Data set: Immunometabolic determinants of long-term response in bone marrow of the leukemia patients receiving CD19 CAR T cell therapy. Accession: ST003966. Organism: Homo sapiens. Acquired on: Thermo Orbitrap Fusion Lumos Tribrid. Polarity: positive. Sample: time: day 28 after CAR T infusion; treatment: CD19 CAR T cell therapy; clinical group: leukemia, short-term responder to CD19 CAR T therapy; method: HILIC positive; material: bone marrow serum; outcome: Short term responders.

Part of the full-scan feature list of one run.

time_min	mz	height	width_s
7.46	518.019	5.5e5	5
7.46	422.032	4.7e5	2
7.46	81.045	4.4e5	23
7.46	76.076	3.3e5	5
7.46	600.023	2.7e5	4
7.46	79.125	1.7e5	13
7.47	318.048	8.0e5	2
7.47	601.029	4.8e5	3
7.47	418.119	2.5e5	4
7.48	166.017	1.1e6	3
7.48	106.086	4.1e5	2
7.48	336.116	2.6e5	3
7.48	306.002	2.1e5	3
7.49	162.998	7.9e5	3
7.49	184.980	5.9e5	3
7.49	83.060	4.7e5	9
7.49	262.038	4.3e5	3
7.49	204.123	4.2e5	3
7.49	266.983	3.5e5	3
7.49	348.986	2.1e5	2
7.50	519.026	1.2e6	3
7.50	72.081	3.1e5	33
7.50	467.177	2.1e5	3
7.51	178.288	1.0e6	3
7.51	277.089	8.8e5	2
7.51	421.233	3.3e5	18
7.51	300.121	3.0e5	24
7.51	399.148	2.2e5	16
7.52	416.110	7.2e5	5
7.52	556.996	4.5e5	5
7.52	350.981	4.0e5	4
7.52	179.079	3.7e5	3
7.52	408.308	3.4e5	7
7.52	322.970	3.1e5	11
7.52	182.048	2.6e5	5
7.52	297.989	2.5e5	4
7.52	226.012	2.5e5	4
7.52	721.001	2.1e5	2
7.52	572.967	1.8e5	2
7.52	328.955	1.7e5	4
7.53	284.972	1.3e6	14
7.53	292.960	1.2e6	5
7.53	374.963	7.9e5	5
7.53	498.112	5.6e5	4
7.53	456.966	4.8e5	5
7.53	490.963	3.9e5	4
7.53	326.957	3.2e5	4
7.53	638.998	3.0e5	4
7.53	526.988	2.8e5	2
7.53	580.115	2.8e5	4
7.53	269.030	2.6e5	4
7.53	393.013	2.0e5	5
7.53	92.037	1.7e5	27
7.53	280.188	1.7e5	9
7.54	267.143	2.2e5	3
7.55	271.002	1.5e6	2
7.55	244.954	1.2e6	5
7.55	245.161	2.2e5	6
7.55	381.012	1.7e5	9
7.56	230.038	1.9e6	4
7.56	558.049	1.2e6	3
7.56	251.137	6.9e5	15
7.56	194.117	5.6e5	9
7.56	140.068	4.5e5	13
7.56	640.053	3.9e5	3
7.56	263.137	3.9e5	14
7.56	538.969	2.8e5	5
7.56	722.056	2.3e5	2
7.56	310.235	2.2e5	6
7.57	104.071	1.2e6	4
7.57	74.096	5.9e5	11
7.57	327.251	3.5e5	31
7.58	292.068	5.1e5	3
7.58	104.997	4.5e5	11
7.58	246.963	2.8e5	6
7.58	328.967	1.9e5	5
7.59	521.036	1.4e6	2
7.59	499.054	1.3e6	2
7.59	437.023	1.0e6	2
7.59	249.026	8.8e5	2
7.59	519.026	4.5e5	3
7.59	166.017	3.6e5	2
7.60	184.980	1.8e6	3
7.60	329.013	1.3e6	2
7.60	307.032	7.7e5	2
7.60	228.997	2.3e5	9
7.61	266.983	1.2e6	3
7.61	348.986	7.4e5	3
7.61	430.989	4.6e5	3
7.61	512.991	2.2e5	4
7.62	267.089	1.5e6	4
7.62	128.953	1.1e6	3
7.62	311.009	3.9e5	20
7.62	357.261	3.6e5	32
7.62	349.092	2.7e5	3
7.62	222.017	2.6e5	9
7.62	304.020	2.1e5	8
7.63	282.978	4.4e5	11
7.63	316.116	3.7e5	19
7.63	408.960	3.5e5	6
7.63	456.965	3.2e5	8
7.63	166.084	3.1e5	20
7.63	326.957	2.3e5	11
7.63	229.006	2.0e5	21
7.63	104.998	1.8e5	14
7.64	313.235	6.5e5	31
7.64	83.060	4.9e5	7
7.64	198.110	3.7e5	4
7.64	118.972	2.6e5	23
7.64	288.121	2.0e5	19
7.65	292.960	9.5e5	11
7.65	271.002	9.2e5	8
7.65	176.128	4.5e5	4
7.65	341.266	2.8e5	29
7.65	170.025	2.3e5	6
7.66	173.078	7.3e5	39
7.66	178.045	2.0e5	5
7.67	80.131	1.6e6	6
7.67	298.025	1.0e6	3
7.67	201.984	9.4e5	3
7.67	165.063	8.9e5	3
7.67	143.082	5.1e5	3
7.67	267.930	4.7e5	3
7.67	241.155	4.2e5	37
7.67	245.948	4.2e5	3
7.67	187.045	3.0e5	3
7.67	269.012	3.0e5	5
7.67	117.065	2.7e5	2
7.67	462.031	2.4e5	3
7.67	349.933	2.1e5	3
7.67	216.022	2.1e5	3
7.68	134.019	1.1e6	3
7.68	104.071	9.6e5	2
7.68	226.988	6.5e5	18
7.68	90.055	5.1e5	3
7.68	250.178	4.0e5	25
7.68	213.011	3.5e5	2
7.68	191.029	3.0e5	2
7.68	380.028	2.7e5	3
7.68	295.014	1.7e5	2
7.68	74.096	7.8e5	6
7.70	161.030	1.7e6	4
7.70	394.044	5.8e5	5
7.70	261.131	3.6e5	64
7.70	476.047	3.4e5	4
7.70	86.060	2.0e5	4
7.71	230.038	1.1e6	4
7.71	139.048	8.3e5	4
7.71	325.036	5.4e5	4
7.71	243.033	3.9e5	5
7.71	104.988	2.1e5	5
7.71	407.039	1.8e5	3
7.72	125.107	5.4e5	18
7.72	253.025	1.8e5	6
7.74	74.096	7.3e5	3
7.74	187.006	2.5e5	9
7.74	426.988	2.2e5	18
7.74	273.167	1.9e5	28
7.75	118.086	6.1e5	22
7.75	245.100	1.8e5	29
7.76	80.131	1.5e6	7
7.76	217.105	1.4e6	33
7.76	83.060	5.6e5	8
7.76	344.985	5.5e5	25
7.76	147.003	2.9e5	27
7.76	140.093	2.1e5	10
7.76	153.063	1.9e5	22
7.77	225.121	1.2e6	4
7.77	128.953	1.1e6	6
7.77	141.066	3.1e5	6
7.77	247.103	2.9e5	4
7.79	83.060	5.7e5	2
7.79	118.086	5.6e5	5
7.80	158.964	2.1e5	23
7.82	125.107	6.9e5	7
7.82	104.107	2.6e5	22
7.83	262.982	6.1e5	20
7.85	146.118	2.3e5	4
7.86	124.087	4.7e5	23
7.86	195.024	4.6e5	5
7.86	80.948	3.0e5	21
7.86	122.096	2.8e5	27
7.87	302.940	2.0e5	10
7.88	198.087	2.0e5	4
7.89	125.107	7.4e5	2
7.89	118.086	4.6e5	3
7.90	80.131	1.2e6	25
7.90	118.123	3.3e5	29
7.91	365.045	2.3e5	4
7.91	343.063	1.8e5	2
7.92	348.100	2.7e5	2
7.92	166.084	1.8e5	3
7.93	266.098	1.8e6	3
7.93	298.025	1.5e6	5
7.93	453.162	6.7e5	3
7.93	318.191	3.3e5	2
7.93	233.087	1.9e5	4
7.93	212.992	1.8e5	6
7.94	125.021	1.2e6	3
7.94	144.102	1.2e6	4
